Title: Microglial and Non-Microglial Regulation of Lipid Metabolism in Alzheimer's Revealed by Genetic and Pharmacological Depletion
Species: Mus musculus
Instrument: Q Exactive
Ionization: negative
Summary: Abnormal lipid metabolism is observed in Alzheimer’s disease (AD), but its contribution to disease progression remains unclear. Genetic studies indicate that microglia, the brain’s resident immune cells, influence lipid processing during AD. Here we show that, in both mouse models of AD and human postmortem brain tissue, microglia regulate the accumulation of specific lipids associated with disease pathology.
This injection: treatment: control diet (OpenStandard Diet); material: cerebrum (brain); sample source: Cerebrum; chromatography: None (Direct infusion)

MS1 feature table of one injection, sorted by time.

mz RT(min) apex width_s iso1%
639.461 1.61 6.0e4 7 -
587.344 1.61 4.7e4 4 -
888.555 1.61 2.7e5 3 -
833.515 1.61 2.6e5 7 -
918.832 1.61 2.6e5 7 -
840.562 1.61 2.4e5 3 -
776.434 1.61 2.4e5 15 51
680.955 1.61 2.3e5 7 -
806.495 1.61 2.2e5 3 -
591.949 1.61 2.2e5 7 -
693.444 1.61 2.2e5 7 -
660.446 1.61 2.1e5 40 -
824.935 1.61 2.0e5 31 -
812.541 1.61 1.9e5 2 65
797.530 1.61 1.9e5 2 -
774.935 1.61 1.7e5 7 -
974.919 1.61 1.7e5 7 -
684.942 1.61 1.5e5 4 -
800.931 1.61 1.5e5 7 -
764.522 1.61 1.4e5 3 -
835.584 1.61 1.3e5 3 -
876.932 1.61 1.2e5 3 -
747.477 1.61 1.2e5 4 -
600.944 1.61 1.1e5 7 -
907.925 1.61 1.0e5 9 -
833.928 1.61 1.0e5 11 -
936.935 1.61 9.4e4 4 -
750.480 1.61 9.4e4 7 -
782.495 1.61 9.0e4 3 -
868.948 1.61 8.7e4 3 -
862.234 1.61 8.7e4 10 -
628.909 1.61 8.3e4 3 -
842.431 1.61 7.6e4 2 -
853.844 1.61 7.4e4 7 -
934.940 1.61 7.2e4 4 -
792.437 1.61 6.9e4 8 -
599.362 1.61 6.9e4 4 -
925.425 1.61 6.9e4 18 -
798.644 1.61 6.8e4 4 -
757.935 1.61 6.6e4 4 -
